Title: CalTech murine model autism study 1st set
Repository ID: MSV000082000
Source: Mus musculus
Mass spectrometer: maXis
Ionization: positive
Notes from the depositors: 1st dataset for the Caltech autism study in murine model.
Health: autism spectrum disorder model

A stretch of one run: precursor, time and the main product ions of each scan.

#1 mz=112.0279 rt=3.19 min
"ProductMz","Relative"
"75.0429","7"
"88.0073","8"
"88.0248","25"
"88.9520","9"
"92.8967","5"
"93.0223","22"
"94.0252","6"
"96.0062","6"
"97.0114","14"
"97.0281","9"
"106.0242","14"
"109.0167","14"
"109.0376","11"
"112.0266","100"

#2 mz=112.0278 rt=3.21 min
"ProductMz","Relative"
"79.0138","13"
"80.0066","17"
"88.0231","5"
"97.0271","43"
"99.0169","6"
"100.0338","11"
"108.8949","7"
"112.0277","100"

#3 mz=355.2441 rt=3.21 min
"ProductMz","Relative"
"149.0143","7"
"165.0918","8"
"171.0824","8"
"176.9627","7"
"205.0021","7"
"206.9678","10"
"219.0674","7"
"224.0472","6"
"226.0632","9"
"242.0430","8"
"282.0459","8"
"284.1616","7"
"296.9977","7"
"302.0102","8"
"307.0951","16"
"353.0939","14"
"353.2245","8"
"355.2440","100"

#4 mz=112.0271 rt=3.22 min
"ProductMz","Relative"
"75.0085","15"
"78.9564","18"
"79.0251","14"
"79.9526","15"
"84.0159","19"
"88.0227","100"
"90.0139","15"
"97.0080","32"
"97.0282","28"
"106.0343","17"
"107.0152","11"
"109.0168","25"
"112.0269","85"

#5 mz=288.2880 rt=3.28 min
"ProductMz","Relative"
"83.0843","6"
"88.0734","6"
"100.0710","7"
"145.0987","6"
"171.1626","7"
"176.9615","7"
"209.0175","7"
"215.0512","7"
"226.2221","6"
"227.2019","11"
"228.9213","9"
"243.0612","6"
"248.1195","7"
"249.0092","7"
"270.2470","6"
"284.1881","6"
"286.2800","6"
"288.2877","100"

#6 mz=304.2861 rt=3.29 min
"ProductMz","Relative"
"86.0606","9"
"122.0802","18"
"137.0059","7"
"177.9819","6"
"198.9869","5"
"200.9664","6"
"212.9749","5"
"213.0575","5"
"216.0935","5"
"225.0085","9"
"257.0452","6"
"258.9478","5"
"268.9758","5"
"274.2768","6"
"281.9198","10"
"289.2263","5"
"296.0921","9"
"304.2856","100"

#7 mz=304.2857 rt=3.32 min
"ProductMz","Relative"
"85.1037","6"
"122.0784","8"
"123.0799","5"
"132.9632","5"
"184.9873","6"
"189.0222","8"
"205.0702","6"
"210.9983","5"
"214.1198","8"
"219.0159","5"
"227.2077","8"
"240.0648","6"
"247.0840","5"
"257.0388","7"
"261.0630","5"
"272.0595","11"
"272.9492","5"
"304.2856","100"

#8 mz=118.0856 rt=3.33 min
"ProductMz","Relative"
"98.0162","11"
"110.9800","7"
"113.9598","8"
"118.0868","100"

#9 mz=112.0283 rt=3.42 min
"ProductMz","Relative"
"88.0221","82"
"88.0520","17"
"88.9936","12"
"90.0127","22"
"93.0198","37"
"97.0075","46"
"97.0281","54"
"97.9912","6"
"98.0187","20"
"106.0125","28"
"109.0200","40"
"112.0281","100"

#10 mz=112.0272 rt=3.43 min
"ProductMz","Relative"
"79.0171","23"
"88.0223","100"
"91.0279","13"
"93.0177","10"
"97.0301","78"
"99.0242","20"
"100.0118","36"
"100.0322","47"
"101.0048","12"
"101.0320","16"
"102.9453","12"
"106.0180","20"
"107.0222","20"
"109.0131","6"
"109.0381","13"
"112.0285","76"

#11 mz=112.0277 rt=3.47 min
"ProductMz","Relative"
"75.0096","10"
"79.0189","25"
"88.0254","21"
"89.0133","11"
"89.9652","17"
"93.0196","31"
"97.0089","35"
"97.0275","20"
"98.0186","7"
"100.0122","10"
"100.0356","16"
"101.0284","9"
"103.0216","11"
"107.0309","13"
"112.0277","100"

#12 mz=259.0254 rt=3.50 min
"ProductMz","Relative"
"131.0010","64"
"132.0028","12"
"149.0140","42"
"150.0130","25"
"166.9723","32"
"167.0218","12"
"168.9754","31"
"184.9908","100"
"186.9729","12"
"203.0020","36"
"217.1388","14"
"219.9480","12"
"222.9981","17"
"223.0493","72"
"224.0473","12"
"237.9546","13"
"257.2520","13"
"259.0283","21"

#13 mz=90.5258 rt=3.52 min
"ProductMz","Relative"
"79.0168","18"
"80.5447","5"
"85.5125","10"
"87.0032","44"
"87.5034","10"
"88.0230","100"

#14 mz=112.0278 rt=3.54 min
"ProductMz","Relative"
"84.0148","11"
"88.0235","15"
"88.9511","10"
"93.0188","6"
"96.0117","11"
"97.0072","6"
"97.0258","9"
"99.0204","19"
"100.0278","19"
"102.0275","13"
"108.0273","16"
"109.0172","8"
"110.0339","13"
"112.0286","100"

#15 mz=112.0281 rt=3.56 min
"ProductMz","Relative"
"79.0146","13"
"81.0095","20"
"84.0156","11"
"88.0249","24"
"93.0202","33"
"97.0100","6"
"97.0281","42"
"99.0196","16"
"102.0295","22"
"106.0151","8"
"108.9571","11"
"109.0182","12"
"112.0279","100"

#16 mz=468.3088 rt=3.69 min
"ProductMz","Relative"
"86.0953","5"
"104.1062","41"
"116.0515","4"
"124.9942","8"
"133.9690","5"
"166.0646","5"
"184.0711","52"
"185.0759","11"
"186.0710","4"
"228.9861","6"
"285.2186","5"
"288.9941","5"
"363.0550","6"
"406.8342","5"
"410.9112","7"
"412.2197","5"
"424.9415","6"
"468.3122","100"

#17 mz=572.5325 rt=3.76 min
"ProductMz","Relative"
"133.0805","12"
"149.0132","24"
"167.0199","19"
"207.0609","12"
"283.1539","17"
"331.2159","11"
"338.1489","11"
"346.8548","12"
"359.0555","19"
"444.9076","14"
"453.9551","21"
"459.0691","12"
"464.4270","13"
"468.3990","11"
"526.5070","100"
"527.0126","23"
"535.5048","20"
"536.0021","11"

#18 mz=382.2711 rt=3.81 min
"ProductMz","Relative"
"133.0450","11"
"195.0258","11"
"205.0139","10"
"207.0478","10"
"212.9963","16"
"231.1599","12"
"264.2677","36"
"266.2854","51"
"268.8876","9"
"269.9307","10"
"277.1504","10"
"281.9968","15"
"282.2902","18"
"284.2907","64"
"285.2994","11"
"339.7222","11"
"380.2655","24"
"382.2739","100"

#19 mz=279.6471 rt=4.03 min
"ProductMz","Relative"
"112.9902","15"
"118.9203","21"
"136.9295","15"
"159.0113","17"
"163.0396","31"
"181.0249","58"
"184.0768","100"
"185.0626","15"
"206.0140","17"
"217.1618","15"
"226.0363","22"
"226.8763","24"
"233.0137","22"
"233.0390","15"
"240.0986","87"
"241.1018","28"
"256.9382","15"
"261.1357","15"

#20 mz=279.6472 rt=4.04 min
"ProductMz","Relative"
"86.0946","29"
"110.9724","24"
"131.0018","24"
"136.9297","55"
"139.0295","32"
"150.0204","27"
"166.0563","32"
"174.0437","23"
"175.0614","21"
"184.0718","100"
"190.0422","25"
"203.1776","29"
"212.2079","23"
"240.0943","90"
"241.1057","25"
"244.0282","24"
"259.9915","22"
"260.9880","23"

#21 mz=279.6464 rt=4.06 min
"ProductMz","Relative"
"81.0719","39"
"86.0969","30"
"108.0952","25"
"119.0162","19"
"150.0247","17"
"158.9983","22"
"162.9432","19"
"184.0387","18"
"184.0738","30"
"203.0961","17"
"209.9417","17"
"216.9842","21"
"218.9733","17"
"230.9884","17"
"233.0501","30"
"233.1205","25"
"234.0500","22"
"240.0986","100"

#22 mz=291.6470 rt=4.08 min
"ProductMz","Relative"
"80.9458","40"
"95.0825","41"
"104.1045","25"
"119.0009","27"
"125.0004","36"
"136.9716","32"
"144.0000","59"
"167.0475","57"
"168.9789","46"
"180.9577","36"
"202.0124","32"
"203.9529","36"
"207.9994","54"
"226.9828","46"
"232.0168","43"
"240.0980","100"
"244.0161","41"

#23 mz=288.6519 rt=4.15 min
"ProductMz","Relative"
"86.0990","18"
"91.0558","22"
"93.0669","50"
"104.1093","30"
"119.0871","22"
"123.1204","21"
"136.0569","21"
"151.1513","27"
"181.0252","22"
"184.0743","100"
"188.9216","20"
"213.0320","18"
"227.0607","17"
"227.2021","37"
"240.0983","69"
"252.9542","20"
"256.0168","34"
"286.9847","23"

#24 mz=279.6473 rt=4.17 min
"ProductMz","Relative"
"83.0864","10"
"87.0958","14"
"95.0889","26"
"104.1060","49"
"112.9908","24"
"124.9980","27"
"136.9323","15"
"154.9416","14"
"166.0618","11"
"172.9489","31"
"184.0745","100"
"190.9633","21"
"198.9677","17"
"216.9768","19"
"228.9780","14"
"240.1011","52"
"251.0851","19"
"271.1481","31"

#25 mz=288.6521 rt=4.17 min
"ProductMz","Relative"
"81.0723","19"
"95.0832","28"
"104.1049","100"
"125.0001","35"
"131.0073","18"
"157.0072","16"
"181.0243","15"
"182.0413","21"
"184.0724","89"
"189.0054","27"
"191.0134","14"
"198.9554","20"
"210.8566","18"
"214.9413","24"
"240.0977","66"
"256.0063","76"
"274.0086","31"
"287.1356","20"

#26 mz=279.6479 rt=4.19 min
"ProductMz","Relative"
"81.0693","16"
"87.9346","10"
"104.1081","10"
"112.9914","12"
"130.1487","10"
"131.0125","10"
"136.9334","15"
"139.0353","22"
"154.9438","28"
"159.0458","10"
"167.0380","18"
"184.0734","100"
"192.9626","31"
"228.9784","19"
"240.1029","17"
"241.0985","11"
"261.1759","12"
"271.1443","28"

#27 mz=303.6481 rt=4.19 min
"ProductMz","Relative"
"81.0716","23"
"86.0947","40"
"92.0550","13"
"124.9982","19"
"131.1560","15"
"136.9257","14"
"139.0307","12"
"154.9350","12"
"162.9457","31"
"167.0417","14"
"180.9567","37"
"184.0702","100"
"185.0764","17"
"198.9718","19"
"216.9769","19"
"228.9797","17"
"240.0984","25"
"244.0280","15"

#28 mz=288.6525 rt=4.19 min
"ProductMz","Relative"
"95.0839","22"
"109.1019","13"
"124.9968","36"
"143.9668","19"
"147.1157","13"
"163.1654","20"
"184.0721","49"
"186.9302","17"
"193.0284","14"
"215.0768","15"
"240.0980","100"
"246.9928","19"
"256.0070","48"
"270.9655","16"
"272.0928","16"
"274.0133","29"
"275.0904","13"
"280.1459","14"

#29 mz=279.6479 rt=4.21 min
"ProductMz","Relative"
"81.0691","14"
"105.1079","14"
"118.1384","19"
"121.0329","14"
"130.9669","15"
"136.9277","19"
"149.0118","21"
"154.9395","21"
"158.1390","17"
"162.9466","21"
"172.9496","23"
"184.0734","100"
"198.9690","24"
"240.1002","26"
"247.0865","17"
"250.7596","16"
"263.2411","22"
"271.1440","21"

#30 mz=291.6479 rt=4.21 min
"ProductMz","Relative"
"86.0967","20"
"91.0525","21"
"104.1035","83"
"105.0712","20"
"124.9982","43"
"136.9273","26"
"139.0275","22"
"154.9428","21"
"158.0407","36"
"162.9249","18"
"172.9524","19"
"180.9578","31"
"184.0755","100"
"190.9599","20"
"198.9681","34"
"210.9160","20"
"228.9801","24"
"240.0979","52"

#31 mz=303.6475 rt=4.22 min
"ProductMz","Relative"
"104.1055","32"
"135.9204","25"
"154.9464","27"
"170.9721","25"
"180.9506","23"
"184.0762","86"
"185.0765","37"
"190.9616","43"
"198.9727","100"
"216.9782","65"
"228.9778","41"
"240.0244","24"
"254.9911","28"
"267.0978","27"
"267.1332","35"
"278.0745","24"
"285.2445","26"
"301.6752","28"

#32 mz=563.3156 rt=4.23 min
"ProductMz","Relative"
"86.0943","3"
"104.1064","35"
"124.9987","13"
"145.1052","3"
"167.0446","3"
"181.0243","3"
"184.0732","100"
"258.1108","5"
"383.1680","3"
"385.2716","3"
"437.0281","3"
"442.1501","3"
"473.2099","4"
"507.2469","18"
"508.2470","7"
"509.2478","3"
"550.3306","6"
"563.3214","19"

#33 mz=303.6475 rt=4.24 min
"ProductMz","Relative"
"112.9886","55"
"131.0845","42"
"136.9302","100"
"139.0274","66"
"158.0382","48"
"184.0702","67"
"186.9669","49"
"196.0881","42"
"228.9743","55"
"243.0882","41"
"244.0260","38"
"246.9832","77"
"252.9245","40"
"258.9551","40"
"259.1215","53"
"265.1100","44"
"274.1107","73"
"295.1457","49"

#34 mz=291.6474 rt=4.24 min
"ProductMz","Relative"
"112.9933","34"
"118.9229","41"
"125.9884","36"
"167.0279","50"
"170.0014","29"
"180.9601","62"
"184.0766","100"
"195.1241","51"
"198.9691","74"
"199.0053","32"
"202.9601","30"
"210.9693","37"
"240.0690","41"
"240.0969","77"
"244.9907","37"
"247.0114","30"
"249.1854","29"
"264.0135","39"

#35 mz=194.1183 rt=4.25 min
"ProductMz","Relative"
"87.0429","4"
"125.0098","9"
"131.0007","11"
"133.0851","14"
"133.9242","8"
"134.8893","6"
"135.0443","8"
"151.0816","6"
"152.0773","7"
"166.9815","4"
"170.9502","9"
"174.9858","7"
"176.0090","9"
"194.1187","100"

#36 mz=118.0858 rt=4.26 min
"ProductMz","Relative"
"98.0169","13"
"103.0169","11"
"104.0206","12"
"110.0080","19"
"118.0828","100"

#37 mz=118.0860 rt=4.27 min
"ProductMz","Relative"
"90.9054","8"
"100.0558","8"
"118.0844","100"

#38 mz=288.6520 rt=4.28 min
"ProductMz","Relative"
"86.0953","21"
"118.9167","23"
"129.0705","29"
"176.0491","24"
"184.0736","100"
"186.9143","28"
"227.2055","38"
"228.9701","28"
"240.0799","24"
"240.1008","97"
"241.1049","27"
"251.1214","24"
"252.1234","27"
"253.1055","21"
"255.9947","38"
"257.1867","22"
"267.8768","21"
"277.1521","46"

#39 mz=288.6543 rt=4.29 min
"ProductMz","Relative"
"86.0974","25"
"104.1093","42"
"137.0027","34"
"149.0132","25"
"149.1120","28"
"184.0696","40"
"186.9968","30"
"214.9397","31"
"216.9802","30"
"227.1989","25"
"240.0385","38"
"240.0970","98"
"241.0890","36"
"243.0264","27"
"253.1042","33"
"256.0177","26"
"277.1542","100"
"279.1504","27"

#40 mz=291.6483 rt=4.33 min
"ProductMz","Relative"
"95.0879","45"
"112.9996","44"
"118.9181","42"
"124.9897","39"
"163.9778","45"
"166.0586","50"
"184.0698","100"
"186.7966","50"
"191.9748","53"
"203.1255","50"
"216.9771","45"
"241.0745","53"
"251.9478","42"
"271.1187","45"
"272.1291","50"
"273.0050","39"
"283.1190","45"
"283.1403","75"

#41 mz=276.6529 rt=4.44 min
"ProductMz","Relative"
"89.0564","52"
"112.9935","56"
"131.0293","36"
"172.9544","37"
"181.0219","35"
"184.0721","100"
"190.9593","35"
"214.9380","53"
"216.9760","32"
"240.0995","73"
"244.1621","35"
"254.1506","39"
"256.0104","60"
"268.1431","39"
"268.2056","47"
"269.0034","37"
"275.0103","32"
"275.1437","32"

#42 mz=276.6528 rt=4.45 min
"ProductMz","Relative"
"86.0952","19"
"98.9752","19"
"104.1072","45"
"128.0255","27"
"131.0000","25"
"170.9152","20"
"184.0761","100"
"196.9591","20"
"201.0533","25"
"228.9870","30"
"229.9829","31"
"240.0985","26"
"244.0223","20"
"254.0152","21"
"254.9509","20"
"254.9991","30"
"268.1505","24"
"269.2455","21"

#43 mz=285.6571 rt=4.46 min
"ProductMz","Relative"
"81.0704","16"
"104.1039","25"
"118.9190","18"
"131.0004","19"
"163.0151","33"
"169.0097","20"
"172.9495","15"
"176.0378","17"
"184.0729","100"
"185.0769","13"
"198.9681","27"
"210.9707","13"
"224.1073","32"
"245.0300","15"
"266.2566","27"
"267.0979","14"
"268.1567","31"
"277.1574","30"

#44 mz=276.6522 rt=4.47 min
"ProductMz","Relative"
"86.1071","26"
"118.9226","31"
"136.9327","64"
"163.0101","21"
"167.0409","26"
"172.9501","30"
"180.9544","22"
"184.0704","100"
"185.0873","40"
"189.9119","24"
"196.9286","25"
"206.9258","21"
"210.9690","21"
"216.9732","23"
"218.9735","26"
"239.2403","36"
"240.0247","24"
"268.1605","22"

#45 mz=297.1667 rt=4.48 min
"ProductMz","Relative"
"85.1002","24"
"95.0915","29"
"104.1059","27"
"125.1297","24"
"167.0393","40"
"184.0720","61"
"186.0936","29"
"194.9340","30"
"237.9964","32"
"239.2335","32"
"240.0682","28"
"240.1022","34"
"256.0030","76"
"270.9699","36"
"274.0183","100"
"277.1436","51"
"286.1588","53"
"294.1469","40"

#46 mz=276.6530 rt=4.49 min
"ProductMz","Relative"
"124.9978","52"
"139.0349","60"
"158.9293","50"
"164.9371","54"
"177.0248","38"
"184.0716","85"
"188.9205","40"
"190.9632","44"
"216.9633","48"
"226.9405","42"
"228.9762","88"
"231.0134","71"
"241.1003","44"
"241.1745","73"
"253.0543","40"
"256.0087","96"
"268.1491","100"
"275.1504","42"

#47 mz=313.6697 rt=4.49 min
"ProductMz","Relative"
"136.9327","12"
"162.9505","11"
"167.0207","10"
"167.0421","8"
"184.0731","32"
"210.9656","8"
"216.9782","13"
"224.1067","7"
"226.0191","11"
"228.9865","11"
"239.0523","8"
"272.9332","8"
"276.8386","8"
"277.1153","9"
"277.1592","45"
"286.1607","36"
"304.6740","11"
"313.6725","100"

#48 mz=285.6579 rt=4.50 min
"ProductMz","Relative"
"112.9917","36"
"118.9263","33"
"120.8705","33"
"136.9256","26"
"149.0172","51"
"163.0193","49"
"172.9486","26"
"184.0723","100"
"210.9636","69"
"224.1024","25"
"250.1508","36"
"265.1406","71"
"266.2871","46"
"268.1501","41"
"277.1650","64"

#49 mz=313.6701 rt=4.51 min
"ProductMz","Relative"
"149.0114","13"
"159.0109","9"
"167.0428","10"
"172.9494","9"
"184.0741","40"
"185.0746","13"
"216.9840","15"
"258.0335","9"
"268.1678","12"
"270.1469","10"
"277.1286","13"
"277.1558","14"
"286.0814","11"
"286.1628","40"
"295.1618","9"
"296.1415","16"
"297.1641","9"
"313.6732","100"

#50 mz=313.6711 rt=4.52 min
"ProductMz","Relative"
"104.1087","6"
"136.9149","3"
"149.0485","3"
"158.0391","7"
"167.0467","3"
"184.0740","5"
"198.9674","7"
"210.9683","5"
"216.9880","5"
"231.9825","4"
"271.1468","5"
"276.7954","3"
"277.1527","27"
"278.0132","4"
"282.0417","3"
"286.1591","6"
"293.1482","3"
"313.6718","100"

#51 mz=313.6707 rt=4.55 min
"ProductMz","Relative"
"81.0707","11"
"104.1012","14"
"136.9294","11"
"167.0137","14"
"184.0704","43"
"210.9649","17"
"216.9781","12"
"228.9810","29"
"230.0242","12"
"256.0923","20"
"266.9748","11"
"272.9966","16"
"276.7209","21"
"277.1527","26"
"286.1651","32"
"291.1534","11"
"295.1667","13"
"313.6729","100"

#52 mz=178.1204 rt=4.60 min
"ProductMz","Relative"
"101.0034","8"
"119.0420","4"
"130.0465","10"
"150.0171","9"
"155.0402","8"
"167.0203","31"
"176.1111","5"
"178.1214","100"

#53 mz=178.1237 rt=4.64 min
"ProductMz","Relative"
"101.0022","9"
"119.0483","17"
"130.9990","34"
"149.0101","13"
"150.0119","12"
"159.0037","11"
"167.0245","27"
"168.0419","7"
"178.1240","100"

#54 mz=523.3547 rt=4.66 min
"ProductMz","Relative"
"104.1066","31"
"124.9983","4"
"126.0126","2"
"166.0634","3"
"172.8000","3"
"184.0391","2"
"184.0727","100"
"185.0755","5"
"258.1085","3"
"265.0061","2"
"339.2811","3"
"490.2862","2"
"498.4860","2"
"504.3463","9"
"505.3472","2"
"507.4893","4"
"521.3371","4"
"523.3613","34"

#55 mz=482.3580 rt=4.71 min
"ProductMz","Relative"
"86.0957","4"
"104.1087","20"
"149.0135","4"
"184.0564","5"
"197.0969","4"
"282.8986","4"
"324.9657","6"
"339.2775","6"
"346.6615","6"
"354.4382","6"
"392.6781","6"
"409.0782","4"
"413.0071","5"
"443.0279","5"
"463.3256","7"
"480.3109","12"
"480.3490","17"
"482.3574","100"

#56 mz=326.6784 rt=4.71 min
"ProductMz","Relative"
"125.0000","14"
"149.0042","16"
"163.0011","18"
"163.0209","11"
"184.0710","16"
"198.9667","16"
"207.0656","11"
"251.1184","18"
"279.0098","13"
"284.7694","18"
"286.9647","11"
"290.1131","20"
"290.1703","100"
"293.0638","20"
"296.8715","13"
"301.1681","12"
"309.2339","15"
"326.6783","33"

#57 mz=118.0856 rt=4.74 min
"ProductMz","Relative"
"105.9910","9"
"107.0231","14"
"118.0851","100"

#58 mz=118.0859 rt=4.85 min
"ProductMz","Relative"
"116.9716","9"
"117.0249","15"
"118.0848","100"

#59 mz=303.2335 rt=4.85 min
"ProductMz","Relative"
"91.0512","11"
"93.0692","14"
"97.0661","12"
"109.0971","11"
"119.0853","28"
"139.0334","12"
"150.1326","11"
"173.0923","17"
"176.1517","11"
"183.1171","12"
"189.1683","12"
"203.1798","13"
"228.9771","11"
"240.1006","13"
"257.1897","15"
"260.9072","15"
"290.1585","21"
"303.2290","100"

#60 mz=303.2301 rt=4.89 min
"ProductMz","Relative"
"129.0703","13"
"137.1534","17"
"141.0665","11"
"145.1035","16"
"169.9958","14"
"175.1153","12"
"175.1519","12"
"181.0359","11"
"183.1165","16"
"188.1197","11"
"201.1389","11"
"215.0232","13"
"239.9505","13"
"248.8765","11"
"290.1539","21"
"290.6828","13"
"301.1354","11"
"303.2315","100"

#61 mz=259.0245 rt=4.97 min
"ProductMz","Relative"
"80.0441","14"
"109.1045","10"
"131.9259","10"
"149.0160","16"
"166.9605","11"
"199.0611","10"
"202.9449","11"
"202.9946","9"
"211.0808","9"
"212.0909","12"
"212.9697","19"
"217.0114","15"
"221.9618","10"
"223.0500","100"
"231.9483","9"
"241.0545","11"
"241.1506","10"
"259.0247","34"

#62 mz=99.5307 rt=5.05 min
"ProductMz","Relative"
"79.0163","23"
"87.0042","100"
"96.0100","81"
"97.0079","20"

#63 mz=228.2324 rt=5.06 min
"ProductMz","Relative"
"90.9656","4"
"105.0338","6"
"115.0367","18"
"146.9576","7"
"163.9375","7"
"163.9623","8"
"182.9820","4"
"186.9270","5"
"186.9755","5"
"187.9606","7"
"190.9547","5"
"194.9676","5"
"194.9983","9"
"208.9660","11"
"212.9828","6"
"228.2344","100"

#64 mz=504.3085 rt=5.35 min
"ProductMz","Relative"
"83.0843","6"
"115.0328","5"
"135.0838","6"
"184.0777","8"
"211.0542","6"
"228.9081","5"
"300.9756","6"
"341.3062","8"
"414.9340","7"
"415.4407","6"
"440.8096","6"
"445.2643","6"
"461.2626","34"
"462.2683","11"
"463.2678","10"
"472.6993","6"
"479.7743","7"
"504.3052","100"

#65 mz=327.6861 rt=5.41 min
"ProductMz","Relative"
"112.9886","10"
"136.9329","13"
"166.9657","11"
"180.9567","8"
"184.0731","33"
"196.9248","10"
"198.9658","15"
"241.9823","8"
"262.0621","9"
"267.0280","8"
"272.8116","11"
"283.1743","12"
"299.6778","46"
"300.1758","27"
"301.1838","8"
"308.6750","8"
"326.1759","9"
"327.6846","100"

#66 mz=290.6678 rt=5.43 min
"ProductMz","Relative"
"112.9904","26"
"118.8996","20"
"137.1325","23"
"138.8883","25"
"148.9922","23"
"163.0169","19"
"167.0220","30"
"180.9553","25"
"184.0705","100"
"196.9323","19"
"224.1093","33"
"227.2064","19"
"228.9896","33"
"234.8437","26"
"238.9291","18"
"240.0920","19"
"256.0006","22"
"282.3513","25"

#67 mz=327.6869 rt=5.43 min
"ProductMz","Relative"
"85.1063","30"
"104.1123","39"
"124.9989","53"
"162.9533","31"
"167.0469","65"
"180.9486","26"
"184.0748","57"
"195.1582","24"
"228.9780","34"
"235.9932","24"
"240.0985","37"
"254.0113","25"
"254.9911","31"
"291.1725","100"
"296.0576","33"
"312.0305","26"
"312.1920","24"
"322.8856","26"

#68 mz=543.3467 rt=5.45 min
"ProductMz","Relative"
"86.0959","10"
"104.1059","53"
"105.1113","3"
"136.9286","4"
"146.9811","7"
"180.9564","5"
"184.0701","4"
"216.9784","3"
"240.0941","4"
"334.9564","3"
"341.3055","17"
"373.1939","3"
"373.7007","3"
"487.2795","71"
"488.2854","10"
"506.3593","9"
"513.8099","5"
"543.3469","100"

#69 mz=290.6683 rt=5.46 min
"ProductMz","Relative"
"118.9212","45"
"131.0047","84"
"137.1338","38"
"140.0649","41"
"149.0083","91"
"170.9212","60"
"181.0249","41"
"184.0712","100"
"213.0033","43"
"214.9332","57"
"224.1102","40"
"227.1856","40"
"227.1994","60"
"228.9752","48"
"273.1422","45"
"275.1967","43"
"276.8178","40"
"289.1188","48"

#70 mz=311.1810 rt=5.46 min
"ProductMz","Relative"
"85.0999","100"
"111.1150","47"
"123.1155","45"
"126.0565","50"
"184.0748","59"
"215.2735","78"
"230.9564","53"
"237.9937","88"
"240.0993","80"
"256.0034","88"
"267.2701","59"
"274.0847","77"
"288.1365","55"
"298.1182","56"
"299.6821","77"
"300.1430","50"
"301.1814","83"
"302.1901","69"

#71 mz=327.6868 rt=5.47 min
"ProductMz","Relative"
"104.1095","14"
"136.9304","28"
"172.9560","16"
"184.0743","15"
"199.9750","12"
"228.9801","22"
"229.9799","18"
"245.8971","11"
"246.9845","15"
"266.1344","12"
"282.1670","11"
"291.1711","35"
"293.1971","12"
"300.1846","32"
"307.9646","13"
"308.6900","13"
"314.1330","15"
"327.6867","100"

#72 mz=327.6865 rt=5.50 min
"ProductMz","Relative"
"136.9293","18"
"149.0141","34"
"167.0794","12"
"172.9497","18"
"181.0125","12"
"184.0771","16"
"193.0447","12"
"232.0536","12"
"240.0879","16"
"281.9085","18"
"285.6873","16"
"299.6704","22"
"300.1594","19"
"302.1786","14"
"309.1829","17"
"311.2899","13"
"312.1889","15"
"327.6838","100"

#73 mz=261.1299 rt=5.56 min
"ProductMz","Relative"
"76.9242","11"
"131.0903","9"
"136.9188","9"
"168.9748","8"
"179.0021","13"
"181.9353","14"
"185.9899","12"
"198.9510","11"
"203.1757","5"
"232.0029","7"
"261.1286","100"

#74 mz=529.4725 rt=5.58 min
"ProductMz","Relative"
"104.1096","12"
"106.0473","5"
"127.0021","5"
"184.0488","9"
"184.0747","44"
"185.0755","17"
"186.0840","10"
"270.9164","6"
"276.2292","87"
"372.3574","6"
"380.0589","6"
"384.6817","7"
"450.2447","5"
"488.2969","5"
"506.3805","6"
"525.3743","10"
"526.3723","100"
"527.3859","29"
